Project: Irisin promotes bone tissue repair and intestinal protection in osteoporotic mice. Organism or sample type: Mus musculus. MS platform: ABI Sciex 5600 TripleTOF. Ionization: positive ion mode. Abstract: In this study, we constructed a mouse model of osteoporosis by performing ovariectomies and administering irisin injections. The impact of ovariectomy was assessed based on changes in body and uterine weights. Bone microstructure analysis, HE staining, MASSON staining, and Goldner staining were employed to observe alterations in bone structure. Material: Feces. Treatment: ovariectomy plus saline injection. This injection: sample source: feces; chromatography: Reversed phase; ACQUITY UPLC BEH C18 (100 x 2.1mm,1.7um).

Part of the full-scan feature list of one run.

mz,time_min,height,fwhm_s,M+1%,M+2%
203.5638,0.57,2.3e6,3,-,-
183.0505,0.57,1.8e6,3,-,-
119.0857,0.57,9.1e5,3,-,-
82.5343,0.58,1.9e6,4,-,-
244.9473,0.59,1.2e6,4,-,-
255.9389,0.60,2.3e6,5,-,-
110.0046,0.61,2.8e6,9,-,-
158.0122,0.61,1.0e6,10,-,-
79.0185,0.62,5.2e6,4,-,-
146.0301,0.62,5.1e6,9,-,-
284.0218,0.62,1.4e6,9,-,-
118.5662,0.62,1.1e6,6,-,-
111.5595,0.62,1.0e6,7,-,-
95.0476,0.63,5.0e6,8,-,-
156.0143,0.63,4.9e6,9,-,-
183.9634,0.63,2.9e6,8,-,-
128.0245,0.63,2.4e6,8,-,-
399.9075,0.63,1.9e6,7,-,-
91.5245,0.63,1.9e6,9,-,-
88.9532,0.63,1.8e6,9,-,-
91.0453,0.63,1.7e6,9,-,-
138.0275,0.63,1.7e6,8,-,-
128.0236,0.63,1.5e6,8,-,-
90.0375,0.63,1.4e6,13,-,-
90.5295,0.63,1.4e6,7,-,-
254.5620,0.63,1.4e6,8,-,-
110.0156,0.63,1.2e6,6,-,-
113.0400,0.63,1.2e6,11,-,-
312.9736,0.63,1.1e6,5,-,-
130.5573,0.63,1.1e6,7,-,-
356.9316,0.63,1.1e6,5,-,-
112.0685,0.63,9.0e5,10,-,-
118.0353,0.64,6.9e6,9,16,20
84.0349,0.64,3.7e6,7,-,-
384.9260,0.64,2.5e6,6,41,-
78.5296,0.64,2.4e6,7,-,-
325.9524,0.64,2.0e6,4,-,-
147.0254,0.64,1.8e6,9,-,-
192.0948,0.64,1.5e6,7,-,-
261.0059,0.64,1.5e6,7,-,-
183.6053,0.64,1.5e6,5,-,-
88.5213,0.64,1.4e6,5,-,-
104.0348,0.64,9.1e5,11,-,-
90.0458,0.64,8.7e5,7,-,-
423.9554,0.65,8.5e6,6,-,-
164.0671,0.65,7.7e6,9,12,22
89.5454,0.65,7.5e6,8,-,-
382.9287,0.65,4.9e6,6,-,-
425.9526,0.65,4.8e6,5,37,20
424.9565,0.65,4.4e6,7,-,-
140.0278,0.65,4.0e6,7,-,-
101.0280,0.65,3.9e6,9,-,-
119.0494,0.65,3.8e6,9,-,-
170.0414,0.65,3.8e6,9,-,-
284.9258,0.65,3.4e6,8,-,-
400.9396,0.65,3.3e6,7,-,-
145.6076,0.65,3.2e6,11,-,-
395.9604,0.65,3.1e6,5,-,-
383.9295,0.65,3.1e6,5,-,-
269.0112,0.65,3.0e6,9,-,-
240.9537,0.65,3.0e6,8,-,-
310.9759,0.65,2.9e6,7,-,-
311.9720,0.65,2.8e6,7,-,-
400.9036,0.65,2.8e6,5,-,-
402.9369,0.65,2.7e6,4,38,-
468.9140,0.65,2.5e6,4,-,-
111.0062,0.65,2.5e6,7,-,-
337.9697,0.65,2.4e6,7,-,-
99.5494,0.65,2.4e6,5,-,-
401.9404,0.65,2.0e6,7,-,-
192.0621,0.65,2.0e6,9,-,-
287.9599,0.65,1.9e6,7,-,-
103.0452,0.65,1.8e6,5,-,-
92.5409,0.65,1.8e6,6,-,-
183.0619,0.65,1.6e6,9,-,-
470.9120,0.65,1.5e6,5,-,-
103.5428,0.65,1.4e6,11,-,-
159.0506,0.65,1.4e6,7,-,-
132.9984,0.65,1.4e6,9,-,-
144.9923,0.65,1.3e6,8,-,-
338.9709,0.65,1.3e6,5,-,-
122.0528,0.65,1.2e6,7,-,-
79.5162,0.65,1.2e6,7,-,-
195.0619,0.65,1.2e6,7,-,-
226.6342,0.65,1.1e6,7,-,-
383.2026,0.65,1.1e6,3,-,-
126.5288,0.65,1.1e6,9,-,-
137.0070,0.65,1.1e6,7,-,-
120.9811,0.65,1.1e6,7,-,-
111.5626,0.65,1.1e6,5,-,-
187.0818,0.65,1.0e6,5,-,-
513.8877,0.65,1.0e6,4,-,-
107.5416,0.65,9.9e5,4,-,-
471.9129,0.65,9.5e5,4,-,-
218.5424,0.65,9.1e5,8,-,-
97.0508,0.65,8.8e5,5,-,-
268.9484,0.66,9.2e6,7,-,-
102.9707,0.66,8.9e6,9,-,-
105.0037,0.66,8.4e6,9,15,18
122.5687,0.66,6.9e6,8,-,-
